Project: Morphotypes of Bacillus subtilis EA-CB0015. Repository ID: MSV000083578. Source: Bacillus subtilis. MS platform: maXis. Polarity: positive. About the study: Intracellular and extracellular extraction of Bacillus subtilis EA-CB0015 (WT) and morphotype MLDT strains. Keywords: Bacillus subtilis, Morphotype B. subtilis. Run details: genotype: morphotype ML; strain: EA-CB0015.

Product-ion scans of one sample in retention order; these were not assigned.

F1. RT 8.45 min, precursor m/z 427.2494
197.012 71
198.991 36
213.006 41
217.003 22
229.002 95
231.015 34
232.998 57
247.012 100
265.072 24
427.250 33

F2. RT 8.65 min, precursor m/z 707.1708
109.107 7
223.066 13
225.043 8
225.063 8
299.059 6
356.073 8
357.068 15
360.026 9
537.487 17
707.171 100

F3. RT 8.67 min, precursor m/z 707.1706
223.066 16
225.061 12
299.062 13
300.060 12
356.068 19
357.072 16
359.020 17
537.487 55
538.488 15
707.171 100

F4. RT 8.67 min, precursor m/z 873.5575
237.116 4
299.266 7
300.263 5
311.143 5
341.269 4
402.707 4
631.348 14
638.309 5
645.342 9
873.557 100

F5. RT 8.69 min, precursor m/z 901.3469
99.031 100
119.089 94
275.083 28
315.114 21
391.112 22
393.161 79
394.165 21
509.189 20
783.268 20
901.346 61

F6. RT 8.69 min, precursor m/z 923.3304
198.978 3
394.167 3
416.141 2
531.109 4
531.172 79
532.170 27
533.185 8
534.171 4
637.353 7
923.329 100

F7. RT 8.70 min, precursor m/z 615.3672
105.073 4
133.103 100
134.106 11
147.083 28
148.091 4
149.098 11
153.095 4
171.107 3
191.105 4

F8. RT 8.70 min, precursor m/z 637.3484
123.120 7
125.022 5
133.103 7
151.067 4
166.873 4
489.258 8
490.261 8
495.434 36
496.441 9
637.348 100

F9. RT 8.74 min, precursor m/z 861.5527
163.113 20
219.176 11
415.174 100
416.175 23
471.238 70
472.239 23
527.301 70
528.304 25
563.228 23
619.296 12

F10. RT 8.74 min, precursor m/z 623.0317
393.969 20
413.978 12
415.970 17
455.985 22
475.991 23
477.988 38
540.005 94
541.009 12
558.015 37
623.032 100

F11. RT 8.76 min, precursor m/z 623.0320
331.953 12
393.971 22
413.976 16
415.971 14
455.989 17
475.993 26
477.988 36
540.006 100
558.015 31
623.033 83

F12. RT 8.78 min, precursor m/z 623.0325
331.952 14
393.969 24
413.975 19
415.973 14
455.986 23
475.991 25
477.989 43
540.005 100
558.017 33
623.033 94

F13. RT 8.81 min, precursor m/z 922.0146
150.069 6
163.118 11
219.173 6
415.172 24
471.228 14
472.243 13
527.297 11
528.304 13
620.299 8
922.011 100

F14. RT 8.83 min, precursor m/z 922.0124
198.974 8
284.816 9
415.165 19
416.180 11
471.224 8
472.239 8
473.239 9
527.298 16
528.296 6
922.013 100

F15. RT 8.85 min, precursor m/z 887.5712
177.130 2
195.005 2
299.263 5
300.264 6
524.477 2
632.326 2
645.345 13
646.353 3
647.350 2
887.573 100

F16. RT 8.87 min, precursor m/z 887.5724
177.129 2
233.192 4
300.261 2
313.272 2
631.330 11
632.326 3
645.342 5
646.348 2
659.364 5
887.570 100

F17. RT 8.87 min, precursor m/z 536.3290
147.116 7
253.042 93
254.047 12
282.280 10
309.103 98
310.106 20
327.111 9
365.166 100
366.171 23
421.228 12

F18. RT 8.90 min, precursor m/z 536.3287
253.041 79
254.047 14
281.295 9
282.276 31
309.104 100
310.104 20
327.117 7
365.169 74
366.169 26
421.231 8

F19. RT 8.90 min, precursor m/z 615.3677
105.072 5
111.086 4
133.104 100
134.108 22
139.101 4
147.084 30
149.096 12
613.336 4

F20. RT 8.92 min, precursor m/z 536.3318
95.089 13
253.042 100
254.044 15
282.281 69
309.105 91
310.104 40
327.122 12
365.166 81
366.172 26
421.242 15

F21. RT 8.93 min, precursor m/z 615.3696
105.074 5
123.087 5
133.103 100
134.107 14
137.105 8
147.083 36
148.086 5
149.098 15
153.095 5
171.102 6

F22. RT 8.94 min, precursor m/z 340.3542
125.099 4
135.121 12
139.115 5
149.137 14
158.153 6
167.146 4
172.169 4
228.229 5
256.265 5
340.356 100

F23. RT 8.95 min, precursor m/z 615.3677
105.075 14
111.090 5
133.103 100
134.108 16
147.085 26
149.096 20
192.114 6
211.094 6
237.085 6
319.187 9

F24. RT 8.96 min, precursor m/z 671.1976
403.167 4
467.107 100
468.109 21
469.103 16

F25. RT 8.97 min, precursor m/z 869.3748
119.089 100
263.081 20
341.129 31
342.138 19
395.239 20
459.203 18
555.174 18
633.209 19
673.250 18
869.380 19

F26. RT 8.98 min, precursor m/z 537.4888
109.106 13
253.043 59
282.278 100
283.283 24
299.305 15
309.106 67
313.262 14
354.818 14
365.163 52
366.165 21

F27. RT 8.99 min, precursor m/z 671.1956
119.089 5
172.117 5
251.990 3
252.013 3
282.036 6
403.164 7
467.107 100
468.109 21
469.106 21

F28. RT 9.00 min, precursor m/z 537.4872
237.111 12
253.041 90
282.281 100
283.282 14
284.297 16
299.306 12
309.105 63
365.167 62
366.174 11
426.787 11

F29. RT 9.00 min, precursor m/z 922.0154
198.980 13
238.108 6
285.237 11
299.252 7
313.269 17
317.911 6
397.204 7
523.471 11
754.467 13
922.008 100

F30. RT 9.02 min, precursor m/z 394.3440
134.099 17
137.138 3
161.099 3
195.065 5
268.182 4
269.183 3
322.254 33
323.260 7
377.126 3
394.347 100

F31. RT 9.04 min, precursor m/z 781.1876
167.059 12
223.064 21
299.064 15
300.057 14
355.066 32
356.072 30
357.064 22
358.066 12
360.028 11
781.189 100

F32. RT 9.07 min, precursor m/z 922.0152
198.974 7
216.980 5
282.266 6
299.256 5
313.272 7
399.185 7
471.234 7
591.454 6
753.487 8
922.026 100

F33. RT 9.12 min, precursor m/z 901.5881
195.003 7
300.260 2
313.272 4
537.482 2
538.494 2
631.326 2
645.346 12
646.352 4
659.362 5
901.589 100

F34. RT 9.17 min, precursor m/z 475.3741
105.035 4
179.106 8
206.111 8
225.112 6
251.046 13
253.036 6
359.223 4
363.153 5
472.356 5
475.377 100

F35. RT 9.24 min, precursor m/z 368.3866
125.138 4
130.165 10
131.163 3
237.113 4
256.267 7
312.327 14
313.288 2
313.330 5
366.376 5
368.389 100

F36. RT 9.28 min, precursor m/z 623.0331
331.950 17
393.968 25
413.977 13
415.970 13
455.987 17
475.990 21
477.989 35
540.005 100
558.017 36
623.033 78

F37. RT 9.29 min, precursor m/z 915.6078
259.161 1
299.257 4
300.262 1
327.285 2
551.509 1
552.508 2
645.348 10
646.345 3
673.375 6
915.602 100

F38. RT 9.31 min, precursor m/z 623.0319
393.970 26
413.976 14
415.976 13
455.983 18
475.992 17
477.989 38
540.006 100
541.009 12
558.016 30
623.032 88

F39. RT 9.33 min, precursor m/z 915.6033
299.255 1
327.293 2
328.288 2
645.349 8
646.355 3
647.349 1
659.358 5
660.372 2
673.382 3
915.603 100

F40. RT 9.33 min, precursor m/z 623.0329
331.951 13
393.971 26
413.974 14
415.970 17
455.988 17
475.992 23
477.986 33
540.003 100
558.012 30
623.029 96

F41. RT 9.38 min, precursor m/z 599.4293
123.096 10
124.092 9
177.089 6
179.115 6
457.285 8
497.346 7
545.383 10
555.441 9
559.436 7
599.428 100

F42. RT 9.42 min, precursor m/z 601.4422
124.094 7
147.078 10
179.117 6
225.080 7
250.145 6
457.298 7
485.222 6
555.424 11
599.426 54
601.445 100

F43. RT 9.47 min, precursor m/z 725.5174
123.048 8
469.274 34
483.294 7
497.300 11
537.468 10
551.335 11
552.331 8
559.373 10
559.401 14
725.514 100

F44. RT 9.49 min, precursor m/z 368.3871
102.095 6
109.131 5
116.111 5
150.139 6
159.049 4
184.137 5
209.076 7
321.148 5
350.370 5
368.387 100

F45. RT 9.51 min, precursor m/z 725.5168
145.052 7
285.238 6
299.257 7
469.273 28
470.283 7
483.290 7
496.278 6
497.303 18
537.489 15
725.517 100

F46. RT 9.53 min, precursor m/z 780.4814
147.121 3
344.139 4
345.145 3
400.201 8
401.207 2
456.264 7
462.191 3
490.246 3
734.488 3
780.481 100

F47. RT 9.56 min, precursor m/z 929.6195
98.038 3
224.053 4
296.155 4
403.256 3
645.346 9
646.351 7
659.361 5
660.352 7
673.379 5
929.615 100

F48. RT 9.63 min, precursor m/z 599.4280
175.082 6
231.012 7
237.118 6
243.128 9
256.057 6
287.193 7
312.321 8
502.359 10
543.371 6
599.428 100

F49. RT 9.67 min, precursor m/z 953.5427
149.060 13
163.111 24
415.178 14
563.228 100
564.231 37
619.292 62
620.293 20
675.353 38
676.356 19
731.416 28

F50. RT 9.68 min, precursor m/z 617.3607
107.050 15
219.175 89
220.175 26
336.118 32
338.111 17
477.978 15
539.991 44
614.512 100
615.513 78
615.575 27

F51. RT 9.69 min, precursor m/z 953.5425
149.062 19
163.112 29
415.180 17
563.226 100
564.228 31
619.291 55
620.296 18
675.355 43
676.358 17
731.419 31

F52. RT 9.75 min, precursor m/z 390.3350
109.106 4
138.058 100
139.057 6
154.043 4
270.915 4
305.210 4
333.246 3
335.209 4
349.264 3
390.336 16

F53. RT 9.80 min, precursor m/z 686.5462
99.050 4
124.089 100
125.085 11
126.070 6
165.091 4
221.124 5
311.287 5
404.214 4
585.445 4
638.284 4

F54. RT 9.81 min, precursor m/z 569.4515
106.055 20
266.249 7
298.241 7
312.253 63
313.257 6
326.266 15
327.269 7
513.388 7
567.437 100
569.448 19

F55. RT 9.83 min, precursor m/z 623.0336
331.956 15
393.968 29
413.976 18
415.972 15
455.985 25
475.990 22
477.989 47
540.005 100
558.018 36
623.031 84

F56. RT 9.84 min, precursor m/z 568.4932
106.055 25
281.293 20
282.278 100
283.277 24
284.281 15
309.323 23
310.310 100
312.258 40
326.264 35
327.343 22

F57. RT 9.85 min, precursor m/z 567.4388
149.102 3
209.078 4
281.293 4
282.278 27
283.281 8
299.298 4
309.323 5
310.309 26
311.315 8
567.436 100

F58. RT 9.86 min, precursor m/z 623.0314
331.953 11
393.971 32
413.975 12
415.971 12
455.983 14
475.993 26
477.988 35
540.006 98
558.013 37
623.030 100

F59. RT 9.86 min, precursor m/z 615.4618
221.121 6
337.169 5
471.342 6
485.363 23
544.376 9
558.412 16
559.399 45
560.403 24
613.481 100
615.467 33

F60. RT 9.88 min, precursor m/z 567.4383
195.109 3
282.277 22
283.280 4
310.306 26
311.309 6
323.147 4
327.337 4
467.351 21
468.352 8
567.438 100

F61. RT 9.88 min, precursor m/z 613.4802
123.044 4
124.051 2
219.097 2
353.156 2
485.348 2
557.412 3
558.424 2
559.400 2
569.486 8
613.480 100

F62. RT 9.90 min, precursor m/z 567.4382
251.163 4
282.280 22
283.278 8
285.245 4
309.319 5
310.308 33
327.344 5
467.347 23
468.355 7
567.435 100

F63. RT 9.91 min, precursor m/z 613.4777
110.107 8
181.075 8
246.105 8
309.121 14
310.325 10
327.345 8
558.350 8
558.407 9
559.404 13
613.478 100

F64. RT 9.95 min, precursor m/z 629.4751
193.079 1
193.161 1
249.147 11
250.148 2
377.192 5
393.299 3
417.291 2
503.369 4
527.362 2
629.474 100

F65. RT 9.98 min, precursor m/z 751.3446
123.046 5
162.097 5
190.901 11
193.105 7
198.969 11
311.144 6
583.430 100
584.439 55
585.450 37
586.447 13

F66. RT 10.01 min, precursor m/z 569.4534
123.045 6
282.283 5
311.312 4
467.349 15
468.363 5
471.347 17
486.367 23
487.383 5
567.447 28
569.452 100

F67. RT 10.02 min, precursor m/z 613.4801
197.070 3
209.123 4
239.091 3
251.136 3
295.117 3
313.339 4
559.389 4
611.402 3
611.502 4
613.480 100

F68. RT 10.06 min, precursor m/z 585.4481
187.074 18
282.282 5
284.293 20
483.344 19
484.345 7
498.363 9
499.376 8
558.003 6
583.436 39
585.447 100

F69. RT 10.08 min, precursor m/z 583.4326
106.053 31
187.073 58
188.075 14
284.292 32
326.267 100
344.277 12
483.342 45
484.354 18
498.368 31
583.430 84

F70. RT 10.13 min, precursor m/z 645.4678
223.095 9
251.129 4
499.341 7
514.359 14
515.377 6
543.398 100
544.406 27
545.410 4
643.454 29
645.469 64

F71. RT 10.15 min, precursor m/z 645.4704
223.097 8
251.126 9
499.342 4
514.358 11
515.367 4
543.402 100
544.403 36
545.410 4
643.450 7
645.472 43

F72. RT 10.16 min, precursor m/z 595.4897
141.076 4
167.037 6
193.084 6
209.081 7
217.120 4
223.092 8
287.167 4
310.305 22
311.320 6
595.491 100

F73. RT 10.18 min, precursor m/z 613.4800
119.088 2
167.068 2
239.090 2
241.091 2
361.146 2
361.189 4
423.193 2
471.334 2
549.442 2
613.480 100

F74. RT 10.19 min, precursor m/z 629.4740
197.077 8
252.131 6
285.126 5
348.184 6
349.156 6
563.465 14
573.412 16
574.406 10
627.463 16
629.479 100

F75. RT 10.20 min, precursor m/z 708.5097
439.202 19
495.265 91
496.267 27
551.327 100
552.331 41
607.390 94
608.393 37
609.394 10
663.454 46
664.452 21

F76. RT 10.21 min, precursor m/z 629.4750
106.079 15
197.081 19
205.155 23
225.048 17
287.011 16
356.222 19
397.105 15
571.478 16
627.463 17
629.475 100

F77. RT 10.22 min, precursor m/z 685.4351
685.436 100

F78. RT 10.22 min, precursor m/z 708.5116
439.202 17
495.263 100
496.266 29
551.326 96
552.330 32
607.390 80
608.393 33
609.398 9
663.454 47
664.455 22

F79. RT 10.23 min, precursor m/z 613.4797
177.060 1
195.101 2
361.194 5
362.191 3
372.224 2
543.434 3
557.417 19
558.421 7
585.444 2
613.479 100

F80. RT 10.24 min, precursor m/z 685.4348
685.436 100

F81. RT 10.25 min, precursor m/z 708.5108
439.202 19
495.264 99
496.267 31
551.328 100
552.331 35
553.330 8
607.392 75
608.394 34
663.454 43
664.457 20

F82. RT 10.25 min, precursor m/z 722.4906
439.202 21
495.264 100
496.267 31
551.327 99
552.331 35
607.390 70
608.396 27
663.453 35
664.458 15
685.435 100

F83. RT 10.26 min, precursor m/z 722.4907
439.201 20
495.263 100
496.266 31
551.326 95
552.329 35
607.389 67
608.391 26
663.451 31
664.455 14
685.435 97

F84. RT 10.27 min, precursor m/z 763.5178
97.079 11
98.076 24
101.075 100
102.077 9
102.132 18
551.331 8
552.344 8
607.395 10
663.444 8
665.323 9

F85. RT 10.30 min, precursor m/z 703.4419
195.099 6
255.114 6
439.220 21
495.265 100
551.329 71
563.460 12
564.478 12
607.389 54
663.444 23
701.411 21

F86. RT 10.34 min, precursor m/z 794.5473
130.162 30
132.105 27
495.270 63
496.271 22
551.327 100
552.332 35
607.394 83
608.384 24
663.451 51
664.458 30

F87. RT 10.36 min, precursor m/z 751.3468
198.976 26
466.240 7
551.333 21
583.335 9
583.434 100
584.444 30
586.419 7
608.399 10
685.440 35
686.435 17

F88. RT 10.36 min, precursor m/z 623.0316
331.957 21
393.965 25
413.979 18
415.971 24
455.983 23
475.992 39
477.991 42
540.005 100
558.023 39
623.035 72

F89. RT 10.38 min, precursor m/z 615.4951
247.131 1
363.209 4
364.217 2
473.359 1
557.418 2
571.425 3
572.435 1
587.462 1
613.480 13
615.495 100

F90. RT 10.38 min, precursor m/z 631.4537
224.069 5
273.057 7
285.246 5
307.227 8
563.461 100
564.463 36
565.469 6
622.039 5
629.472 9
629.591 5

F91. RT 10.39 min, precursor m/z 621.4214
331.950 17
393.971 32
413.977 21
455.981 20
475.989 17
477.994 63
540.004 100
558.016 38
563.466 31
618.501 46

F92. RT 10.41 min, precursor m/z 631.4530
225.039 10
256.261 8
285.251 7
307.226 10
531.366 13
563.462 100
564.462 35
565.485 10
622.034 11
629.465 9

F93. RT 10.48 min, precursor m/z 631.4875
181.084 7
472.384 10
473.401 35
474.402 8
563.470 30
564.466 18
613.473 17
614.482 7
629.473 7
631.488 100

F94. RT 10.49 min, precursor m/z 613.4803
181.084 20
245.119 4
282.287 6
361.192 4
363.217 8
455.385 40
456.388 15
556.402 6
557.426 4
613.480 100

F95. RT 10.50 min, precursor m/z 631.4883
473.399 14
474.401 14
539.449 12
563.465 44
564.469 21
585.492 26
613.477 8
614.493 10
629.480 39
631.491 100

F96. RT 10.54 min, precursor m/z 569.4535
209.076 3
235.141 3
256.264 3
282.280 4
283.268 4
311.317 5
312.320 3
317.167 3
567.492 3
569.452 100

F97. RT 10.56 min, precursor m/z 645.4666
95.083 7
123.083 8
152.121 8
175.113 7
195.104 6
264.990 7
307.152 13
577.478 100
578.488 27
579.486 11

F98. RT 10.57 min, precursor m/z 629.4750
256.261 6
311.140 6
328.323 9
531.409 6
539.451 15
540.439 8
559.508 7
563.461 12
585.484 11
629.475 100

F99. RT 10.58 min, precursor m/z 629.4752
181.087 5
211.094 4
223.063 8
473.396 7
539.445 17
540.444 12
559.510 8
585.493 9
627.522 6
629.471 100

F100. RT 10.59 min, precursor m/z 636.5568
165.065 8
165.092 100
166.101 8
211.087 9
229.156 10
237.111 14
247.173 15
257.148 7
569.431 8
577.478 8
